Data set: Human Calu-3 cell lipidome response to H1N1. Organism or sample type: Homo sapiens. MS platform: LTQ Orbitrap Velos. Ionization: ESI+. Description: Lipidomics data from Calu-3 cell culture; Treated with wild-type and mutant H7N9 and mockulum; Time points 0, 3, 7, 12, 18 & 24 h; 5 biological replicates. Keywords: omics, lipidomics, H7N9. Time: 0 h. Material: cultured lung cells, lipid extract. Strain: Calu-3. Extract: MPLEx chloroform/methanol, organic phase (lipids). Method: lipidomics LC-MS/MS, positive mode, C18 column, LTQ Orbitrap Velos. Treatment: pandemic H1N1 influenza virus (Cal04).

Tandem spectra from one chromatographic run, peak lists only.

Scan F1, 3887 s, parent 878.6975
183.968:439 695.610:141 737.671:999 819.600:565 860.755:40 861.695:46

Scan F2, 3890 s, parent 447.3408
141.102:537 149.052:68 167.044:40 289.097:999 307.220:327 429.433:143 430.486:47

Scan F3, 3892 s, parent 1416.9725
639.669:458 647.929:610 844.370:659 908.708:622 947.997:696 960.108:681 1032.911:431 1160.966:999 1234.345:702 1304.992:478 1307.351:851 1342.919:571 1360.861:590 1399.752:440

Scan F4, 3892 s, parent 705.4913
184.071:168 327.074:999 453.212:825 579.352:406 705.491:90

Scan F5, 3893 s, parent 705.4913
453.299:127 579.405:999 580.409:390

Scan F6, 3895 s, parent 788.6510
183.980:999 482.499:100 505.432:111 506.347:100 546.692:103 551.604:134 561.399:93 604.493:137 690.548:127 731.835:303 746.148:110 760.512:628 770.655:222 779.759:246

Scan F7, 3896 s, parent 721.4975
184.064:999 407.100:416 444.940:345 454.330:295 580.410:503 594.521:913 595.488:842 598.560:295 602.552:318 662.461:294 665.628:285 679.671:271 704.627:664 705.513:931

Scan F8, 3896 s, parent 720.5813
183.990:999 580.362:63 594.496:106 702.664:70

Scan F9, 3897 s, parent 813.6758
184.039:944 207.979:600 606.716:283 628.662:255 681.216:247 685.652:227 715.614:232 726.676:750 753.606:253 754.674:999 755.501:330 783.727:243 795.968:967 804.164:351

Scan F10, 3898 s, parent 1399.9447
576.446:665 756.697:999 827.156:600 859.698:597 877.727:636 939.948:825 983.056:683 1198.306:838 1285.550:831 1300.331:845 1340.727:645 1368.195:608 1383.211:783 1390.484:734

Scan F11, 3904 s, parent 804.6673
184.090:382 184.890:289 454.149:102 551.424:225 575.365:262 672.687:169 680.750:999 691.363:123 703.171:137 709.186:216 722.363:137 773.382:161 785.750:143 787.268:630

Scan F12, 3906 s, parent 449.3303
139.093:86 142.174:112 290.098:110 318.356:78 347.049:82 351.290:107 355.259:75 371.190:89 380.389:78 391.316:237 393.239:113 431.427:999 432.320:356 440.458:217

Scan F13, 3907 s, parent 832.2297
149.043:352 184.070:150 221.081:426 225.039:184 239.091:177 281.047:367 285.006:235 299.057:383 341.013:197 344.972:90 355.065:999 359.023:236 400.979:94 415.031:211

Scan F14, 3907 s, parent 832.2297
184.071:419 185.031:76 267.035:93 281.158:218 355.092:999 429.144:76 491.278:206 503.258:199 547.603:62 577.288:131 745.563:91 772.822:72 813.989:96 815.284:121

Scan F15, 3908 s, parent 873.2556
184.072:184 492.423:247 493.603:97 504.418:64 564.944:62 591.619:59 688.722:85 788.177:62 813.691:999 814.674:905 815.754:62 829.742:77 855.169:218 855.880:188

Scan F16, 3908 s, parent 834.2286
149.043:547 221.081:649 225.040:268 239.092:244 281.047:387 285.006:277 299.057:478 300.058:217 355.065:999 356.066:497 357.063:611 359.023:217 361.022:185 417.029:194

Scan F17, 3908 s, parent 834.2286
266.979:127 281.052:272 282.056:94 283.015:140 355.075:999 356.076:569 357.063:759 429.086:110 431.094:132 503.103:108 504.217:119 505.138:215 579.180:98 817.122:123

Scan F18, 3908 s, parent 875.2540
184.102:46 492.386:56 493.158:43 689.737:71 692.634:51 733.664:360 734.690:174 751.613:71 815.673:999 816.653:547 831.655:440 832.599:222 856.919:73

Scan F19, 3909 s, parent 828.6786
184.109:852 421.371:132 471.323:149 548.663:225 560.618:130 575.433:777 576.552:999 588.559:365 594.514:159 766.990:200 769.727:357 810.151:216 810.918:229 820.517:177

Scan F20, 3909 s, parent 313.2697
91.053:12 95.084:238 97.100:81 103.074:34 109.100:155 111.116:21 117.089:17 123.115:77 137.131:30 151.146:15 173.150:12 239.233:53 257.244:186 313.269:999

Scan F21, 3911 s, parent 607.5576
95.084:608 97.100:302 109.100:440 111.115:163 123.115:243 125.131:33 137.130:122 151.146:45 249.254:60 267.264:162 607.557:999

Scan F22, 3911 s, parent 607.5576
137.168:42 151.141:58 165.190:78 193.219:52 249.207:175 267.206:999 325.376:60 495.330:47 551.468:468

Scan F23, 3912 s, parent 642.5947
253.319:480 353.415:401 391.443:490 445.506:274 543.634:673 555.489:270 556.200:277 566.608:322 572.884:248 581.495:291 583.343:696 584.615:975 613.365:553 624.741:999

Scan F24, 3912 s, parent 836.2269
149.043:643 221.081:587 223.077:294 281.047:393 283.044:388 287.003:302 299.057:405 301.055:396 355.065:597 356.066:524 357.063:999 358.063:320 359.058:277 361.021:277

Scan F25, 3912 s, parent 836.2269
280.969:154 282.008:144 283.053:229 355.058:497 356.039:612 357.040:922 358.025:336 359.059:293 431.107:156 505.214:109 507.213:133 776.663:999 777.708:872 819.331:126

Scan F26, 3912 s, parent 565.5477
95.084:999 97.100:460 99.116:84 109.100:719 111.115:166 123.115:372 137.130:135 239.233:167 257.244:152 282.275:482 297.275:228 298.342:85 309.322:71 310.306:476

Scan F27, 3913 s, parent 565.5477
127.108:60 141.081:186 169.148:129 183.125:498 197.205:90 239.279:176 253.296:444 291.329:245 297.286:293 309.275:999 397.483:44 507.424:71 547.649:148 548.511:95

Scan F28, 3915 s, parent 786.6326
184.056:403 276.013:68 281.073:78 461.306:169 489.405:111 533.535:257 548.687:152 551.757:110 727.716:169 741.886:113 750.783:223 759.169:112 768.746:999 771.912:82

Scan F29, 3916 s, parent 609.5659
95.084:999 96.088:347 97.100:416 98.103:131 109.100:586 110.103:284 111.115:205 112.119:71 123.115:294 124.119:145 137.131:93 138.134:58 609.562:324

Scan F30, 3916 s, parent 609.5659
250.254:55 267.206:213 268.241:291 269.292:110 313.225:302 367.397:131 591.600:999

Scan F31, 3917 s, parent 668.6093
266.281:167 283.259:405 284.291:251 311.290:926 312.293:265 313.296:168 552.854:56 632.623:73 650.635:999

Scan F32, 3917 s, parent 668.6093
283.338:103 311.296:297 312.288:154 313.261:170 341.306:69 367.304:127 395.360:76 610.790:44 633.671:258 650.729:999 651.654:228

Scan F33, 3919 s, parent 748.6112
184.011:999 185.156:110 511.537:40 625.656:89 690.068:42 731.695:52

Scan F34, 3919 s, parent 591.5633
95.084:326 97.100:999 109.100:249 111.115:563 121.099:77 123.115:156 125.131:126 135.115:90 137.131:69 151.146:42 239.233:69 293.279:71 297.275:54 591.562:356

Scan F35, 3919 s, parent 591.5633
135.037:85 137.130:72 149.000:85 155.177:74 177.176:94 205.247:62 225.266:96 281.186:216 293.282:102 309.085:102 317.243:544 335.326:999 351.389:67 363.443:65

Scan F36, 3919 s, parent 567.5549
95.084:350 96.087:124 97.100:249 99.115:136 109.100:280 110.104:112 111.115:98 113.131:88 123.115:91 239.234:162 240.237:199 297.276:79 298.278:200 567.556:999

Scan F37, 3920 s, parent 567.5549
127.133:100 141.072:146 169.161:127 183.161:110 184.194:102 197.096:155 253.315:193 254.224:214 297.253:122 298.302:128 309.215:120 310.322:506 311.324:225 567.560:999

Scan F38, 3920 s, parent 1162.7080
531.767:276 558.626:408 663.987:245 728.598:386 934.728:342 1061.213:349 1078.095:334 1088.795:270 1100.155:312 1103.254:919 1107.632:240 1111.321:396 1123.509:247 1145.051:999

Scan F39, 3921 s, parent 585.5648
303.251:161 313.334:267 360.164:185 364.341:205 435.268:258 475.333:284 502.091:226 529.202:258 535.608:189 540.517:348 542.426:182 555.137:329 564.399:180 567.703:999

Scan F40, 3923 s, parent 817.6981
184.006:999 185.018:150 186.096:44 676.729:51 799.696:305

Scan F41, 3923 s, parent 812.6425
109.100:51 120.965:82 121.099:55 184.071:872 207.995:432 339.284:999 367.316:66 376.389:75 421.361:206 423.377:226 449.393:87 474.363:169 605.542:115 627.521:69

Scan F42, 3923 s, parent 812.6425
184.053:84 208.041:199 339.342:148 364.374:95 390.394:159 392.379:179 421.512:78 474.450:999 605.664:297 627.587:153 714.732:143 725.672:292 753.668:502 794.719:563

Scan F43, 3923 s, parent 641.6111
283.263:377 323.302:184 355.281:194 355.962:220 387.407:224 425.397:183 453.138:165 543.853:244 553.411:279 583.048:154 611.630:157 613.483:338 623.586:999 624.545:415

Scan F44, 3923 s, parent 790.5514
124.998:48 184.071:999 185.074:170 186.075:69 224.976:193 461.187:58 462.192:43 463.202:163 464.206:112

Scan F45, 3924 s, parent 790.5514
280.903:152 349.409:128 463.178:999 464.253:755 495.663:85 518.889:206 533.386:101 596.501:123 605.701:323 644.706:182 665.428:82 666.781:271 772.055:235 772.900:136

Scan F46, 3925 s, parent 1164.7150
546.721:359 852.562:396 860.382:381 880.950:900 895.233:370 1018.908:370 1037.699:463 1076.794:411 1105.026:454 1107.031:999 1121.180:555 1146.579:735 1147.235:513 1147.957:491

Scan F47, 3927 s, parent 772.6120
184.063:941 311.086:192 442.341:291 493.282:184 520.344:229 521.221:305 572.706:446 626.628:425 684.816:184 712.447:171 713.559:879 714.792:391 742.716:295 754.684:999

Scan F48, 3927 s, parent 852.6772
184.005:679 645.603:51 647.783:46 669.413:64 711.753:196 792.643:96 793.727:999 834.850:48

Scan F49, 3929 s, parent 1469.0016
798.109:296 869.524:323 875.516:999 876.710:390 877.700:747 904.796:211 1118.620:299 1213.996:570 1215.802:285 1238.096:402 1313.202:259 1392.505:235 1408.381:269 1451.024:864

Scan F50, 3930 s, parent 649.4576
347.183:44 348.221:57 385.322:47 386.278:122 387.281:58 441.362:299 442.358:999 443.343:930 592.489:154 593.480:540

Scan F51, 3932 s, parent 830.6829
183.997:999 185.034:161 186.055:54 558.636:62 787.632:70 812.753:127 813.770:50 821.325:74

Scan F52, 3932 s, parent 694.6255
184.071:999 185.074:276 186.075:94 264.264:155 282.275:289 292.296:186 296.260:65 300.285:200 309.274:369 310.305:325 311.290:429 328.316:159 339.283:69 676.654:218

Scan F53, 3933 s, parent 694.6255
184.085:268 282.208:272 511.677:231 551.701:999 619.195:242 635.345:302 636.940:233 658.492:343 659.117:241 666.671:267 676.812:883 677.554:845 686.198:507 689.953:677

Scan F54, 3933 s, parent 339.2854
93.069:140 95.084:495 97.064:85 97.100:370 107.084:160 109.100:299 111.115:125 121.100:446 123.115:122 135.115:363 149.130:192 163.146:86 265.249:79 339.285:999

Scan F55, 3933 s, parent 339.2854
97.103:129 121.071:166 129.011:61 135.126:62 139.036:55 149.111:179 163.040:165 165.205:59 177.203:145 205.206:66 247.224:612 265.209:999 321.280:182 322.306:81

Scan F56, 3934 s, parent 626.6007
341.319:194 353.156:314 363.856:208 540.963:310 551.549:141 566.758:316 568.864:427 569.825:165 580.495:170 582.505:140 583.459:201 585.092:490 608.542:999 609.585:785

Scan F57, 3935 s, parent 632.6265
252.265:131 253.269:84 264.265:999 265.268:737 282.275:229 283.279:152 615.619:45

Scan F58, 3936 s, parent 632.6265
264.207:458 265.198:346 282.269:50 283.303:46 369.379:43 603.588:126 615.637:999

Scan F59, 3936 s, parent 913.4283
147.115:110 184.071:298 189.161:73 224.976:96 264.984:53 265.985:189 266.986:999 357.068:117 413.130:272 441.286:328 442.288:46 645.433:120 647.244:63 853.409:618

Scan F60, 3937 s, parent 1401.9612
753.345:101 754.349:201 755.345:999

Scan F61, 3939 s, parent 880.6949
183.975:956 184.946:197 185.943:63 551.532:72 594.662:48 739.756:202 793.439:76 821.742:999 822.839:65 862.304:62 863.020:75 880.700:522

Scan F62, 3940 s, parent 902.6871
183.962:292 464.453:105 492.476:59 520.543:85 709.370:81 719.562:45 761.752:53 842.712:211 843.692:999 884.098:52 884.993:73 885.613:78

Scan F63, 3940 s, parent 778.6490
146.980:44 184.071:999 185.074:235 186.075:97 654.606:189

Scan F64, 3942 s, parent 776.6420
183.972:999 652.657:241 716.432:69 758.829:78 759.886:81

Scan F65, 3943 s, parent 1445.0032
575.598:133 823.013:135 825.781:131 853.641:431 869.310:126 870.767:301 871.586:407 1081.924:177 1135.240:129 1198.828:147 1342.479:130 1401.411:158 1414.215:255 1427.188:999

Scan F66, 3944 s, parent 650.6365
341.385:57 442.435:68 443.400:164 444.333:163 445.429:119 591.515:100 593.536:92 594.513:55 595.437:119 633.696:999 634.934:159

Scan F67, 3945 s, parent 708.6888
331.178:248 441.290:226 553.618:177 563.743:689 583.410:426 585.703:391 611.854:210 649.450:302 653.470:318 657.797:179 690.526:431 691.685:999 692.646:437 693.598:782

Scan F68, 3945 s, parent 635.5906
95.084:187 97.100:228 109.100:156 264.265:485 265.268:999 266.282:755 267.284:678 268.296:386 269.299:280 283.278:177 284.287:128 368.382:210 369.387:280 617.634:977

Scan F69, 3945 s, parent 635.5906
265.221:234 266.316:234 311.368:70 339.265:43 342.308:46 383.200:112 393.391:163 519.999:44 593.236:60 599.719:57 615.654:42 616.675:90 617.674:999 621.068:50

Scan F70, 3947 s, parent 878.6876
184.026:999 737.837:40 819.695:228

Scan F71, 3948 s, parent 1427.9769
576.601:432 578.540:276 603.523:337 604.871:361 849.608:268 850.598:819 851.594:632 852.731:999 853.713:555 879.508:302 880.610:265 1300.419:265 1367.835:496 1409.628:315

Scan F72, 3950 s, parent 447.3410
149.021:999 167.032:43

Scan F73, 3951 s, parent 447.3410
141.060:515 236.098:69 268.175:62 289.043:999 307.163:198 308.246:70 328.155:161 351.049:72 372.309:76 387.266:280 389.462:174 405.498:68 429.345:419 430.316:306

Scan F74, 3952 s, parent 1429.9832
821.915:330 839.990:329 851.623:345 870.820:315 1016.881:366 1099.916:999 1214.882:298 1225.954:522 1264.703:593 1370.185:456 1371.955:426 1381.589:345 1400.080:542 1410.908:659

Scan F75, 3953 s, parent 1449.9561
95.084:49 121.100:41 256.955:90 265.249:49 274.965:999 575.496:262 576.498:186 601.510:220 602.514:190

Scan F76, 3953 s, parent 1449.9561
575.556:336 576.557:163 601.563:352 602.566:191 603.558:56 847.477:140 848.602:123 849.506:900 850.494:531 857.602:51 875.549:999 876.509:548 877.494:160 878.542:96

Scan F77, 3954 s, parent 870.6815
184.041:999 464.459:41 492.412:66 810.831:57 811.807:112 852.886:120

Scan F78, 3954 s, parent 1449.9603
95.084:56 109.100:44 121.100:45 135.115:42 256.955:113 265.249:62 274.965:999 573.478:62 575.495:413 601.510:397 603.525:65

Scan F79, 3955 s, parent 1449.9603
573.595:40 575.554:327 601.561:329 603.573:48 847.487:157 849.495:939 857.522:42 875.547:999 877.525:143

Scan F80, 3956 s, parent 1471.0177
850.572:98 853.612:393 869.393:161 871.538:659 879.589:441 880.673:117 897.628:999 1144.975:109 1171.903:102 1213.925:103 1328.996:99 1363.958:97 1453.324:158 1462.299:208

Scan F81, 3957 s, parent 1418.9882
926.494:221 943.306:363 1090.049:193 1323.039:226 1355.437:311 1356.235:193 1366.001:322 1373.155:284 1376.415:210 1377.848:232 1381.229:321 1400.703:999 1401.492:350 1402.476:397

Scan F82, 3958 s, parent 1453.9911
576.667:334 577.741:249 602.624:763 603.673:316 604.655:245 849.449:303 850.555:855 851.578:945 852.595:472 875.466:267 876.554:327 877.492:999 878.542:631 879.655:413

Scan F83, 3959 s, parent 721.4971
184.100:688 397.235:833 398.323:322 534.407:149 580.665:347 593.540:237 594.408:285 595.422:189 596.494:235 655.082:136 662.636:194 703.603:151 704.560:376 705.585:999

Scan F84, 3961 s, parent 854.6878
184.082:999 184.978:60 586.357:57 647.745:137 660.880:60 671.714:68 713.646:146 731.908:72 755.874:43 795.789:680 811.696:340 815.761:66 836.018:77 836.858:125

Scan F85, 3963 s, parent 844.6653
184.138:999 464.502:167 590.877:103 593.373:312 633.489:130 707.195:109 723.497:107 755.891:105 759.786:95 785.698:503 786.691:155 808.831:136 826.257:203 826.858:221

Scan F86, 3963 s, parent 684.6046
95.084:263 97.100:58 109.100:219 123.115:88 155.141:55 183.172:225 211.203:102 341.014:97 355.065:78 359.023:121 411.341:230 439.372:657 467.403:999 495.434:175

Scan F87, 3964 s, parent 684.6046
341.009:81 355.156:185 356.062:163 398.656:80 429.129:332 430.154:999 439.339:145 467.552:142 565.693:129 627.691:126 629.418:130 666.597:343 667.566:390 676.982:157

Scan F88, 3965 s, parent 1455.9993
578.700:344 828.801:406 848.551:391 850.411:476 852.580:999 874.969:375 910.257:325 1020.012:373 1148.485:291 1294.297:471 1360.099:435 1403.562:558 1411.145:645 1438.076:700

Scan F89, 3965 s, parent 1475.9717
95.084:62 256.955:110 263.233:42 265.249:58 274.965:999 599.493:57 601.510:707 603.525:58

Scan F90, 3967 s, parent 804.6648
183.963:999 184.991:302 186.040:142 786.675:42

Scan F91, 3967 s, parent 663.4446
439.197:157 495.259:999 551.320:543 607.382:129
